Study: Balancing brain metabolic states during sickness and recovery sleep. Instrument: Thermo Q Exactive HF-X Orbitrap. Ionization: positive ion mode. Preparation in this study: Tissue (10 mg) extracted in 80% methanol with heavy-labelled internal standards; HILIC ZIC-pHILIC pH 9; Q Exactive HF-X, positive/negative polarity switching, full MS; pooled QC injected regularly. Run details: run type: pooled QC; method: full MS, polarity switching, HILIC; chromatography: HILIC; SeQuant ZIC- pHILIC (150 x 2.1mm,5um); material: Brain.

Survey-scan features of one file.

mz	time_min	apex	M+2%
207.124	1.76	8.3e5	-
141.091	1.76	6.6e5	-
480.344	1.76	6.1e5	-
425.345	1.76	5.1e5	-
139.075	1.76	5.0e5	-
229.143	1.76	4.5e5	-
206.175	1.78	4.2e6	-
494.323	1.78	2.9e6	-
158.117	1.78	1.4e6	-
124.083	1.78	1.3e6	-
124.085	1.78	1.0e6	-
371.326	1.78	9.8e5	-
230.248	1.78	8.5e5	-
510.355	1.78	6.9e5	-
415.282	1.78	6.5e5	-
104.107	1.78	4.7e5	-
161.096	1.78	4.6e5	-
370.294	1.80	3.6e6	-
270.154	1.80	2.1e6	-
116.107	1.80	1.9e6	-
185.128	1.80	1.8e6	-
346.222	1.80	1.2e6	-
238.120	1.80	1.2e6	-
518.321	1.80	5.2e5	-
127.075	1.80	4.7e5	-
168.123	1.82	5.3e6	-
200.145	1.82	3.8e6	-
226.128	1.82	3.7e6	-
344.279	1.82	3.7e6	-
343.295	1.82	2.8e6	-
170.117	1.82	2.7e6	-
310.177	1.82	2.6e6	-
202.107	1.82	2.4e6	-
166.097	1.82	2.4e6	-
194.163	1.82	2.0e6	-
188.128	1.82	1.8e6	-
172.097	1.82	1.7e6	-
176.128	1.82	1.7e6	-
240.232	1.82	1.7e6	-
133.086	1.82	1.6e6	-
98.096	1.82	1.6e6	-
194.166	1.82	1.6e6	-
100.076	1.82	1.4e6	-
193.156	1.82	1.3e6	-
290.232	1.82	1.2e6	-
144.102	1.82	9.8e5	-
165.113	1.82	8.6e5	-
87.044	1.82	8.6e5	-
89.060	1.82	8.5e5	-
167.106	1.82	8.3e5	-
228.123	1.82	8.0e5	-
152.083	1.82	7.9e5	-
174.112	1.82	7.2e5	-
126.055	1.82	7.0e5	-
142.122	1.82	6.8e5	-
204.123	1.82	6.7e5	-
215.164	1.82	6.3e5	-
193.133	1.82	6.1e5	-
171.101	1.82	5.8e5	-
213.123	1.82	4.3e5	-
155.070	1.82	3.8e5	-
248.222	1.83	2.4e6	-
204.053	1.83	2.1e6	-
232.154	1.83	1.9e6	-
112.087	1.83	1.7e6	-
110.071	1.83	7.7e5	-
95.060	1.83	7.2e5	-
142.086	1.83	6.7e5	-
101.071	1.85	2.2e6	-
239.106	1.85	1.5e6	-
106.086	1.85	5.2e5	-
244.118	1.85	4.7e5	-
176.971	1.87	2.7e6	-
194.117	1.87	2.5e6	-
86.060	1.87	1.8e6	-
369.351	1.87	9.1e5	-
196.080	1.87	7.9e5	-
147.080	1.87	6.6e5	-
387.357	1.87	6.6e5	-
213.092	1.87	5.4e5	-
168.069	1.87	5.3e5	-
224.128	1.89	3.3e6	-
382.300	1.89	7.8e5	-
353.265	1.89	3.6e5	-
423.182	1.91	1.3e6	-
125.036	1.91	1.2e6	-
211.137	1.91	5.0e5	-
104.062	1.91	4.0e5	-
193.094	1.91	3.5e5	-
171.138	1.91	3.2e5	-
222.112	1.91	3.2e5	-
521.216	1.91	2.6e5	-
315.158	1.93	9.5e5	-
213.094	1.93	8.7e5	-
148.097	1.93	5.5e5	-
308.090	1.93	3.9e5	-
73.065	1.93	3.6e5	-
198.953	1.93	3.6e5	-
117.091	1.93	2.9e5	-
212.090	1.95	9.3e5	-
125.107	1.95	3.9e5	-
210.133	1.97	4.6e6	-
215.094	1.97	6.0e5	-
105.070	1.97	4.2e5	-
163.075	1.97	3.5e5	-
212.112	1.97	2.6e5	-
212.102	1.98	7.5e5	-
284.331	1.98	6.2e5	-
462.378	1.98	3.9e5	-
218.110	1.98	3.1e5	-
122.081	2.00	2.1e6	-
250.051	2.00	1.3e6	-
445.164	2.00	6.0e5	-
79.021	2.00	3.6e5	-
212.105	2.00	3.1e5	-
234.077	2.02	4.3e6	-
111.117	2.02	4.1e5	-
339.344	2.04	3.7e5	-
304.248	2.04	3.3e5	-
184.169	2.08	2.5e6	-
212.090	2.10	6.6e5	-
123.067	2.17	4.3e5	-
130.050	2.19	1.7e6	-
146.980	2.23	3.0e6	-
233.915	2.23	4.4e5	-
235.913	2.23	3.8e5	-
124.052	2.25	5.7e5	-
118.086	2.28	4.9e6	-
162.058	2.28	2.7e5	-
222.052	2.30	3.8e6	-
314.146	2.30	3.4e5	-
463.145	2.32	3.3e5	-
123.066	2.38	3.7e5	-
203.183	2.41	6.1e6	-
118.086	2.43	5.2e6	-
85.076	2.43	4.2e6	-
202.157	2.45	3.7e5	-
489.397	2.49	4.0e5	-
202.204	2.53	4.8e5	-
98.071	2.54	2.8e6	-
112.087	2.54	1.5e6	-
123.066	2.54	7.3e5	-
123.057	2.58	1.9e6	-
83.060	2.60	3.9e6	-
135.101	2.60	2.9e6	-
328.256	2.60	3.1e5	-
126.102	2.62	2.6e6	-
87.092	2.62	1.6e6	-
103.086	2.62	1.1e6	-
104.107	2.62	8.1e5	-
114.102	2.62	5.0e5	-
134.081	2.62	3.1e5	-
90.055	2.62	2.9e5	-
114.066	2.64	3.2e6	-
102.091	2.64	2.8e6	-
202.174	2.64	6.4e5	-
544.456	2.66	1.8e6	-
488.394	2.66	1.5e6	-
383.217	2.66	3.1e5	-
383.315	2.68	4.7e5	-
902.815	2.69	3.0e5	-
202.203	2.73	9.4e5	-
129.066	2.73	3.1e5	-
154.990	2.73	2.7e5	-
74.060	2.75	3.9e6	-
183.124	2.75	4.6e5	-
156.077	2.75	4.4e5	-
156.113	2.75	3.1e5	-
71.060	2.75	3.1e5	-
98.079	2.75	2.9e5	-
169.072	2.75	2.7e5	-
132.102	2.77	3.4e6	-
123.053	2.77	6.3e5	-
124.089	2.77	3.7e5	-
111.080	2.77	2.6e5	-
118.086	2.79	4.6e6	-
114.066	2.79	3.2e6	-
129.110	2.79	1.6e6	-
124.076	2.79	4.2e5	-
166.144	2.79	2.6e5	-
327.252	2.81	1.5e6	-
517.428	2.81	9.1e5	-
276.195	2.81	4.5e5	-
90.091	2.81	3.8e5	-
180.159	2.81	3.5e5	-
124.090	2.83	5.1e5	-
101.071	2.84	6.2e6	-
151.098	2.84	5.8e6	-
122.071	2.84	5.1e6	-
101.034	2.84	4.9e6	-
102.091	2.84	4.8e6	-
125.090	2.84	4.5e6	-
111.092	2.84	4.4e6	-
74.060	2.84	4.2e6	-
165.113	2.84	4.2e6	-
87.092	2.84	4.1e6	-
153.113	2.84	3.7e6	-
73.076	2.84	3.6e6	-
137.082	2.84	3.6e6	-
140.082	2.84	3.5e6	-
